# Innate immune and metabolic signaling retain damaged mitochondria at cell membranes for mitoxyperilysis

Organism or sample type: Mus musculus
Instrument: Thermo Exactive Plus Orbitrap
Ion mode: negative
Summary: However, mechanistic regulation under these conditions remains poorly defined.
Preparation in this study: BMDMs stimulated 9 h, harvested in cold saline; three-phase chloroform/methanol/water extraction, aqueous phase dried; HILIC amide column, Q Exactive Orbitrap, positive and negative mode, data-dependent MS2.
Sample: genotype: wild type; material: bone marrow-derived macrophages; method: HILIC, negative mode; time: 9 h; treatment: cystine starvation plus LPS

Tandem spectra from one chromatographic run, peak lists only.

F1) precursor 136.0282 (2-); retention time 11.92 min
intense [50-100%]: [93.0287, 136.0286]
moderate [10-50%]: [92.0254, 93.0225]

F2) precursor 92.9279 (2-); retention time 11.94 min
intense [50-100%]: [92.9279]
faint [0-10%]: [93.0345]

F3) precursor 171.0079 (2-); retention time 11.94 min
intense [50-100%]: [135.0314]
faint [0-10%]: [127.0765]

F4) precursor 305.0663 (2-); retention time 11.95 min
intense [50-100%]: [134.0472, 135.0506]
moderate [10-50%]: [58.7732, 62.8804, 67.2087, 68.6643, 71.4762, 71.6584, 74.4736, 82.9802, 83.9182, 86.5442, 96.2674, 100.0227, 103.0768, 135.0452, 142.2400, 143.0650, 156.0295, 176.5900, 222.5703, 239.5161, 246.4058, 277.0866, 290.1161, 292.8978]

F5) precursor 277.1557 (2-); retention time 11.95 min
intense [50-100%]: [91.0552, 130.0874, 141.1034, 277.1558]
moderate [10-50%]: [216.1394]

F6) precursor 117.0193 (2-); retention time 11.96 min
intense [50-100%]: [73.0291]
moderate [10-50%]: [99.0088, 117.0194]

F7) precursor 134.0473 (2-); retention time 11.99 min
intense [50-100%]: [134.0473]
faint [0-10%]: [92.0253, 107.0364]

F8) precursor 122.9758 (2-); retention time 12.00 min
intense [50-100%]: [79.9571, 94.9808, 122.9759]
faint [0-10%]: [64.9698]

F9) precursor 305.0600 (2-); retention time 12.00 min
intense [50-100%]: [134.0472, 135.0506]
moderate [10-50%]: [52.1528, 57.4340, 61.5069, 71.7425, 75.2668, 75.6479, 79.1795, 92.9279, 94.5295, 103.1456, 104.8644, 106.1210, 111.2221, 120.7874, 139.5587, 160.1133, 168.7509, 198.7455, 247.9539, 255.1134, 264.1692, 277.0864, 302.9913, 315.9076, 323.2545]
faint [0-10%]: [50.0974]

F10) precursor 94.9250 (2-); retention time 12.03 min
intense [50-100%]: [94.9250]
moderate [10-50%]: [79.9571]
faint [0-10%]: [76.9697]

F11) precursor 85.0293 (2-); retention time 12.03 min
intense [50-100%]: [85.0293]
faint [0-10%]: [55.9054, 62.2772, 70.0488, 75.1541, 95.9410]

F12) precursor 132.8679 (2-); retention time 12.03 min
intense [50-100%]: [132.8680]
faint [0-10%]: [132.9002, 133.0508]

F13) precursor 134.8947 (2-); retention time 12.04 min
intense [50-100%]: [92.0253]
moderate [10-50%]: [134.8948]

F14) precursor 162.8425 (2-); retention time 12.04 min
intense [50-100%]: [162.8424]
faint [0-10%]: [53.5099, 77.2222, 82.9924, 89.2268, 111.6359, 119.0502, 120.0334, 120.0398, 131.6077]

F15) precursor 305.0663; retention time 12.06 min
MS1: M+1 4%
intense [50-100%]: [134.0474, 135.0445, 135.0503, 271.0372]
moderate [10-50%]: [71.0522, 128.0680, 131.9430, 132.8756, 145.1775, 176.2074, 243.1116, 261.7213, 270.9206, 288.8500]

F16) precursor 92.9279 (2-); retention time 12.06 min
intense [50-100%]: [92.9280]
faint [0-10%]: [91.6316, 91.6344, 93.0345]

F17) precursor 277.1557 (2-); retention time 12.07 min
intense [50-100%]: [91.0552, 130.0874, 141.1035, 277.1558]
moderate [10-50%]: [216.1395]

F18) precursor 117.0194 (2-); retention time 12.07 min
intense [50-100%]: [73.0291]
moderate [10-50%]: [99.0088, 117.0194]

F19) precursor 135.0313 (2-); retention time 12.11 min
intense [50-100%]: [135.0314]
moderate [10-50%]: [92.0253]

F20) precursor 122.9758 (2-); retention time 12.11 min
intense [50-100%]: [79.9571, 94.9808, 122.9759]

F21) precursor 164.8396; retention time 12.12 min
intense [50-100%]: [164.8394]
faint [0-10%]: [121.0296, 149.0100]

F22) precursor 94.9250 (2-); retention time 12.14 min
intense [50-100%]: [94.9250]
moderate [10-50%]: [79.9571]
faint [0-10%]: [76.9698]

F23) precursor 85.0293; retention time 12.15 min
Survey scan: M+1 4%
intense [50-100%]: [85.0293]
faint [0-10%]: [84.9510, 85.0041]

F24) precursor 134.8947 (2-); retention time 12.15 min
intense [50-100%]: [134.8948]
moderate [10-50%]: [92.0253]

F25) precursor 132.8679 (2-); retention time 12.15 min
intense [50-100%]: [132.8680]
faint [0-10%]: [132.9003, 133.0508]

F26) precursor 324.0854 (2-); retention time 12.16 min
intense [50-100%]: [52.4855, 56.0776, 59.0598, 64.3833, 65.5823, 88.7041, 113.8302, 119.2029, 141.4956, 144.8896, 166.1175, 215.0459, 223.4825, 226.4703, 275.6914]

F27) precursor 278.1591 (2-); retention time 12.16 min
intense [50-100%]: [130.0874, 278.1594]
moderate [10-50%]: [91.0552, 92.0586, 131.0907, 141.1035, 142.1068, 217.1430]

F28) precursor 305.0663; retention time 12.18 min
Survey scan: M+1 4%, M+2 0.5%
intense [50-100%]: [134.0473, 135.0507]
moderate [10-50%]: [111.8753, 126.0847, 138.0824, 196.0544, 227.1896, 235.1545, 248.8465]

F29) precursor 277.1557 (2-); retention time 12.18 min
intense [50-100%]: [130.0874, 141.1035, 277.1558]
moderate [10-50%]: [91.0552, 216.1395]

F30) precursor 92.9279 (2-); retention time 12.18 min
intense [50-100%]: [92.9279]
faint [0-10%]: [93.0345]

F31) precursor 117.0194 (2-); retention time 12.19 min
intense [50-100%]: [73.0291]
moderate [10-50%]: [99.0088, 117.0194]

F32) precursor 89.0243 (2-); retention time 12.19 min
intense [50-100%]: [89.0243]
faint [0-10%]: [59.0133, 71.0134, 87.0086]

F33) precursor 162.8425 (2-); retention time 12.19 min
intense [50-100%]: [162.8423]
faint [0-10%]: [76.3352, 119.0363, 119.0503, 120.0333, 120.0398, 121.0231, 129.6589, 130.1234]

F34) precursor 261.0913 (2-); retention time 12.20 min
intense [50-100%]: [175.0911]
moderate [10-50%]: [127.0878, 148.0439, 169.0984, 171.0776, 213.0883, 217.1018, 261.0912]
faint [0-10%]: [112.0405]

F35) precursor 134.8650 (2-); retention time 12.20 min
intense [50-100%]: [134.8655]
moderate [10-50%]: [92.0253]
faint [0-10%]: [99.9258, 108.0397]

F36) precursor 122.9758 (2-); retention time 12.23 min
intense [50-100%]: [79.9571, 94.9808, 122.9758]

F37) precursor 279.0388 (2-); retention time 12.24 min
intense [50-100%]: [110.0247, 111.0200, 200.0566, 243.0621]
moderate [10-50%]: [91.6315, 91.6346, 152.0354]
faint [0-10%]: [51.5811, 52.5569, 52.8504, 56.5201, 70.6574, 71.6353, 73.2994, 84.7106, 91.0551, 105.0345, 108.0455, 116.2064, 130.0874, 131.0908, 142.1066, 153.0308, 162.2551, 184.9448, 204.1076]

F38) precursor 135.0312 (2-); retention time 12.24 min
intense [50-100%]: [135.0314]
moderate [10-50%]: [92.0253]
faint [0-10%]: [99.9259, 107.0363, 108.0397]

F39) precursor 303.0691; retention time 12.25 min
intense [50-100%]: [134.0473]
moderate [10-50%]: [50.8968, 105.9455, 121.9265, 135.0508]

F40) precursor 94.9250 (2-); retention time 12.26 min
intense [50-100%]: [94.9250]
moderate [10-50%]: [79.9571]

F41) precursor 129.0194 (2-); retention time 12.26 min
intense [50-100%]: [85.0293]
moderate [10-50%]: [129.0195]

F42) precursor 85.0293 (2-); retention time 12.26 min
intense [50-100%]: [85.0293]
faint [0-10%]: [65.0387, 83.3244, 91.6329]

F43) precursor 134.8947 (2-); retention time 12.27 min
intense [50-100%]: [134.8947]
moderate [10-50%]: [92.0253]
faint [0-10%]: [99.9258, 108.0396]

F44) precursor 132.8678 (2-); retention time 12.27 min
intense [50-100%]: [132.8680]
faint [0-10%]: [63.5882]

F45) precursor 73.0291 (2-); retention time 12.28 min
intense [50-100%]: [73.0291]
faint [0-10%]: [53.1606, 55.0183, 55.0196, 59.3907, 74.8398, 76.5858, 86.0389]

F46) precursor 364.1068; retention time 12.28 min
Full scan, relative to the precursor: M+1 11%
intense [50-100%]: [229.0525]
moderate [10-50%]: [134.0473]
faint [0-10%]: [71.0134, 157.0314]

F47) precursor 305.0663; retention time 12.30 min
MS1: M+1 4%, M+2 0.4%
intense [50-100%]: [134.0473, 135.0506, 167.0140]
moderate [10-50%]: [60.0287, 82.9467, 85.0501, 122.0225, 140.9330, 210.8658, 229.9513, 238.2663]

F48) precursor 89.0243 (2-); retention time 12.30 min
intense [50-100%]: [89.0243]
faint [0-10%]: [71.0134, 87.0086]

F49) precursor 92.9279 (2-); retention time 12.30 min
intense [50-100%]: [92.9280]
faint [0-10%]: [93.0345]

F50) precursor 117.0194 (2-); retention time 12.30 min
intense [50-100%]: [73.0291]
moderate [10-50%]: [99.0088, 117.0194]

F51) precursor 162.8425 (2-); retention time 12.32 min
intense [50-100%]: [162.8423]
faint [0-10%]: [55.6822, 101.0246, 114.8664, 119.0363, 119.0505, 120.0332, 120.0397, 127.8736, 151.0737]
